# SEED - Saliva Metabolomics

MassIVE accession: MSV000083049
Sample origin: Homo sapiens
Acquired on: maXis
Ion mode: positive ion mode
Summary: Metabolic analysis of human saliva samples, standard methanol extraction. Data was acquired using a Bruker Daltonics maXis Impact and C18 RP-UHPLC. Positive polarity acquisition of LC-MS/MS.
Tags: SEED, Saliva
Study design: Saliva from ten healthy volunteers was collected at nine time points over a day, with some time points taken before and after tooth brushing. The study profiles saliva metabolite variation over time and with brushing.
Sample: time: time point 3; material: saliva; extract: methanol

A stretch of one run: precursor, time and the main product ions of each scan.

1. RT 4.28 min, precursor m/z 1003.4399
mz,intensity
86.0952,19
129.0994,44
136.0733,18
166.0835,11
172.1109,36
212.0980,16
217.1323,100
218.1344,15
245.1265,16
270.1381,12

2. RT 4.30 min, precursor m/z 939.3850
mz,intensity
183.1449,56
211.1398,80
231.1654,55
245.0718,23
310.2050,55
441.2960,100
442.2997,23
455.1669,33
541.2126,20
699.2292,28

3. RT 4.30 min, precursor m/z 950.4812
mz,intensity
183.1458,45
211.1393,76
231.1649,49
310.2045,55
438.2251,25
441.2964,100
442.2986,31
455.1645,19
535.2740,24
729.3762,33

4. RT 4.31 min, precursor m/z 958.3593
mz,intensity
211.1391,56
310.2050,52
331.1685,51
430.2339,79
441.2983,77
458.2270,100
535.2717,48
632.3276,45
911.8677,45
912.3795,48

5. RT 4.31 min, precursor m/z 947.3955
mz,intensity
183.1450,59
211.1377,83
231.1643,53
310.2066,64
438.2248,34
441.2954,100
442.3028,28
535.2773,41
632.3256,33
729.3726,40

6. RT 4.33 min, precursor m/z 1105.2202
mz,intensity
217.1329,23
279.1292,28
376.1776,96
377.1842,21
473.2281,100
474.2341,24
570.2789,67
667.3287,56
861.4302,72
862.4323,33

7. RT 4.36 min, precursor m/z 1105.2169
mz,intensity
279.1280,24
376.1782,92
377.1830,24
473.2296,100
474.2328,27
570.2784,51
667.3282,50
668.3333,22
861.4310,56
862.4384,34

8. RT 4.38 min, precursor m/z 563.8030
mz,intensity
86.0948,75
173.1255,46
185.0954,46
197.1240,57
225.1168,35
237.1304,59
254.1558,100
302.1637,38
312.1476,34
401.2224,32

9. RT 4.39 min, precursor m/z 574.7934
mz,intensity
86.0946,23
110.0686,18
136.0726,82
197.1251,21
237.1282,19
254.1541,18
312.1470,14
525.2599,36
525.7646,35
574.7925,100

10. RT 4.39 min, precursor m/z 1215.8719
mz,intensity
136.0732,81
211.1396,42
226.1142,78
265.1133,45
267.1275,60
355.1549,100
389.1755,60
614.2792,61
1033.4156,43
1074.4612,49

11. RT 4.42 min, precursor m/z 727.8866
mz,intensity
70.0643,41
120.0782,58
195.1084,51
226.1132,41
323.1637,44
438.2245,42
573.7787,64
574.2809,43
714.3618,100
714.8644,66

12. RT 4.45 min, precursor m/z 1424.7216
mz,intensity
195.1088,8
341.1722,20
438.2231,34
439.2275,9
535.2719,34
536.2725,9
632.3226,100
633.3248,30
729.3715,15
730.3781,7

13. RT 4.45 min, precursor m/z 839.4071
mz,intensity
70.0639,45
120.0777,60
155.0774,41
195.1079,50
323.1642,48
573.7792,49
714.3589,100
714.8602,83
825.3992,61
825.7334,50

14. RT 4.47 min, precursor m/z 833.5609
mz,intensity
120.0779,30
155.0778,28
195.1079,32
323.1629,46
438.2229,35
535.2729,30
573.7783,37
714.3599,100
714.8617,80
715.3630,36

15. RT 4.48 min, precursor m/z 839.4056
mz,intensity
70.0637,50
120.0781,65
323.1628,53
573.7792,56
714.3611,100
714.8600,85
715.3640,44
825.0638,46
825.3996,62
825.7344,47

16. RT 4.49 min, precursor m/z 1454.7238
mz,intensity
438.2231,22
535.2737,38
536.2763,12
614.3132,14
632.3233,27
729.3734,100
730.3762,44
731.3793,12
876.4375,12
1454.7236,38

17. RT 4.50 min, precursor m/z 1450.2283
mz,intensity
438.2237,21
535.2734,36
536.2763,11
614.3137,14
632.3232,26
633.3268,10
729.3735,100
730.3766,42
731.3789,11
876.4378,12

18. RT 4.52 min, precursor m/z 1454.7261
mz,intensity
438.2245,23
535.2747,42
536.2781,13
614.3145,14
632.3247,25
729.3746,100
730.3768,44
731.3801,11
876.4382,11
1454.7251,40

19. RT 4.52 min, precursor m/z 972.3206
mz,intensity
195.1084,53
438.2253,82
535.2751,84
614.3152,55
714.3607,59
714.8655,52
729.3739,100
875.4407,92
875.9412,85
876.4420,67

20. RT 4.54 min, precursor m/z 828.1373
mz,intensity
70.0641,43
116.0684,46
120.0781,49
155.0781,45
195.1090,57
323.1649,55
438.2237,45
535.2745,43
714.3642,100
714.8657,83

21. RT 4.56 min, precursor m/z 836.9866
mz,intensity
70.0636,21
86.0953,27
110.0684,20
120.0778,74
136.0729,100
195.1095,24
212.0978,19
714.3621,40
714.8651,30
825.7336,21

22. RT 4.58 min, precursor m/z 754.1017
mz,intensity
86.0953,33
110.0678,20
119.0459,20
120.0789,88
126.0531,17
127.0835,21
136.0732,100
155.0781,25
201.1193,31
733.3527,23

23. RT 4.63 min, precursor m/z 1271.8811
mz,intensity
438.2239,39
535.2746,48
632.3252,30
696.3549,53
697.3586,22
729.3745,100
730.3774,40
1121.5607,33
1121.8973,32
1122.2307,23

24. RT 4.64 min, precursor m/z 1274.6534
mz,intensity
438.2247,48
535.2745,56
632.3248,37
696.3534,68
697.3574,35
729.3745,100
730.3789,50
1121.5612,67
1121.8950,65
1122.2285,57

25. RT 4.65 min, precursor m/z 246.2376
mz,intensity
70.0637,5
88.0740,13
102.0882,3
106.0833,13
134.0454,2
184.1997,3
202.2106,4
228.2262,20
229.2296,3
246.2372,100

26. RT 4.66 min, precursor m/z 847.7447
mz,intensity
120.0779,67
129.0994,47
136.0735,100
155.0779,34
217.1316,33
233.1231,41
323.1665,30
438.2220,31
535.2781,31
696.3553,53

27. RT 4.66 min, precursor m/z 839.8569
mz,intensity
86.0940,14
91.0529,10
110.0699,14
119.0457,10
120.0783,64
129.1008,14
136.0726,100
159.0869,13
201.1185,13
212.0976,13

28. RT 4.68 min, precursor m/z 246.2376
mz,intensity
70.0628,5
85.0994,3
88.0733,14
102.0893,8
104.0718,3
106.0830,6
191.0871,4
202.2141,4
228.2264,19
246.2372,100

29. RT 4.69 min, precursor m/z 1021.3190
mz,intensity
86.0951,22
110.0693,14
120.0785,43
129.0999,15
136.0729,100
212.0993,17
279.0918,14
718.3167,18
774.8578,15
775.3592,14

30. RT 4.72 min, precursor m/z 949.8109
mz,intensity
86.0950,21
110.0701,21
120.0786,56
129.1002,13
136.0730,100
137.0763,12
212.0989,18
297.1854,13
718.3121,16
774.8543,12

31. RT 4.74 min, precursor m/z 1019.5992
mz,intensity
86.0955,26
110.0696,19
120.0782,48
136.0729,100
201.1180,12
212.0987,19
297.1876,17
325.1783,14
718.3144,12
774.8514,12

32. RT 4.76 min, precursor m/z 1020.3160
mz,intensity
86.0960,16
110.0692,16
120.0784,50
129.0999,13
136.0729,100
199.1754,13
201.1194,14
212.0984,21
297.1862,14
612.7729,10

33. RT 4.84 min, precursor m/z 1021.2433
mz,intensity
86.0945,26
110.0692,18
120.0783,43
129.0993,12
136.0731,100
199.1755,22
201.1205,13
212.0981,20
297.1851,17
603.2648,11

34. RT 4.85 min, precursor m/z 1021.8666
mz,intensity
86.0951,24
110.0697,18
120.0784,51
129.0996,15
136.0734,100
199.1754,20
201.1186,13
212.0991,24
297.1861,21
325.1786,12

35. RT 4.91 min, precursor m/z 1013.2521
mz,intensity
86.0955,19
110.0693,14
120.0790,16
129.0998,25
136.0730,100
187.1401,68
214.1135,12
215.1336,13
285.1853,12
292.1216,13

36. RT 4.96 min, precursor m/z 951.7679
mz,intensity
86.0950,22
110.0692,17
120.0787,71
129.0998,15
136.0731,100
159.0876,18
199.1763,16
212.0981,12
297.1869,18
325.1811,14

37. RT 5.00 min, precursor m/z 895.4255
mz,intensity
86.0960,17
110.0687,19
120.0786,61
129.1004,12
136.0733,100
159.0882,11
201.1191,16
212.0983,11
733.3567,11
789.8998,11

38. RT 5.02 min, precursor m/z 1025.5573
mz,intensity
86.0949,26
110.0702,13
120.0785,42
129.0997,15
130.0626,12
136.0730,100
159.0870,24
199.1762,26
297.1865,12
789.8982,11

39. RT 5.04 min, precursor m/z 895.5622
mz,intensity
86.0951,22
110.0699,10
119.0461,9
120.0789,69
129.0997,13
136.0727,100
159.0890,17
201.1183,11
733.3542,14
789.9007,9

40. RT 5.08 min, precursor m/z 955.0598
mz,intensity
86.0955,19
120.0788,58
129.1001,13
136.0735,100
137.0762,9
159.0869,11
201.1204,13
212.0986,10
733.3544,10
790.4006,10

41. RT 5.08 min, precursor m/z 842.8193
mz,intensity
86.0943,15
110.0698,14
120.0784,55
129.0997,22
136.0727,100
137.0775,13
201.1177,9
733.3597,11
733.8622,9
790.4083,10

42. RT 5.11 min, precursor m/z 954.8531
mz,intensity
86.0952,23
110.0683,20
120.0784,68
136.0733,100
159.0877,20
199.1773,14
201.1194,14
212.0974,14
279.0944,13
733.3618,14

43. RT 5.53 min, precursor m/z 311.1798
mz,intensity
111.0406,4
149.0566,6
153.0519,24
163.1081,6
181.0459,5
181.1170,10
191.1046,13
209.1135,100
210.1152,16
237.1074,24

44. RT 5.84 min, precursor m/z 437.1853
mz,intensity
162.1041,2
303.1143,21
304.1220,5
437.1856,100

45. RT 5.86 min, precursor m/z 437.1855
mz,intensity
136.0780,1
303.1131,10
304.1143,2
379.2209,1
437.1861,100

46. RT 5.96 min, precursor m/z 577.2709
mz,intensity
142.9365,20
311.1217,100
312.1240,12
313.1201,6
329.1287,4

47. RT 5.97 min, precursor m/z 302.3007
mz,intensity
88.0754,10
106.0843,9
136.9198,11
154.9310,9
172.9396,5
190.9519,3
258.2759,5
284.2905,18
285.2937,4
302.3012,100

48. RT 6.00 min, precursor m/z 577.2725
mz,intensity
142.9363,21
311.1216,100
312.1259,16
313.1205,5
329.1339,6

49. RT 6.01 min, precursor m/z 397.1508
mz,intensity
112.9913,17
130.9991,100
132.0031,11
136.9194,20
149.0104,65
154.9324,9
167.0205,28
172.9382,10
228.9663,84
246.9753,89

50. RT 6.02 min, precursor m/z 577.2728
mz,intensity
142.9359,28
311.1215,100
312.1239,13
313.1231,6
329.1324,4

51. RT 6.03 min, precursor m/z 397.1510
mz,intensity
112.9887,12
130.9995,100
136.9200,12
149.0099,48
154.9304,9
167.0197,20
210.9551,13
228.9654,62
246.9756,81
264.9850,7

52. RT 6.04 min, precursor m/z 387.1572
mz,intensity
136.9195,100
154.9301,64
172.9393,50
190.9510,23
261.1719,6
305.1035,18
323.1154,14
341.1261,30
342.1246,7
359.1348,13

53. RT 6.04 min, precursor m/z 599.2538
mz,intensity
142.9362,17
144.9355,2
311.1220,100
312.1257,17
313.1211,12
329.1315,6
599.2509,6

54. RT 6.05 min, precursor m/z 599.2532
mz,intensity
142.9371,23
311.1216,100
312.1242,17
313.1182,13
329.1315,4
599.2519,8

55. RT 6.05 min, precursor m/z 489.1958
mz,intensity
130.9993,32
149.0093,36
167.0194,12
228.9646,100
246.9757,100
397.1517,79
398.1552,20
415.1584,66
416.1648,14
487.3133,41

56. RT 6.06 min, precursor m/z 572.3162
mz,intensity
120.9547,53
142.9351,21
289.1404,69
290.1430,5
311.1208,100

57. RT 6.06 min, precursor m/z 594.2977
mz,intensity
142.9364,15
311.1215,100
312.1256,13
313.1199,5
329.1323,4

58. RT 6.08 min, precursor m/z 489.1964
mz,intensity
130.9993,32
149.0093,19
228.9649,64
246.9763,100
264.9863,11
397.1497,55
398.1546,15
415.1594,53
416.1647,13
487.3185,10

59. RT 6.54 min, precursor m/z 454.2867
mz,intensity
97.0966,4
98.9824,4
155.0072,12
173.0176,5
239.2313,4
282.2747,15
283.2780,5
313.2690,100
314.2735,18
315.2789,4

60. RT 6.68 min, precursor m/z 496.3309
mz,intensity
86.0959,11
104.1051,18
124.9991,4
184.0696,100
185.0760,4
313.2698,7
383.1508,3
478.3228,4
496.3366,6
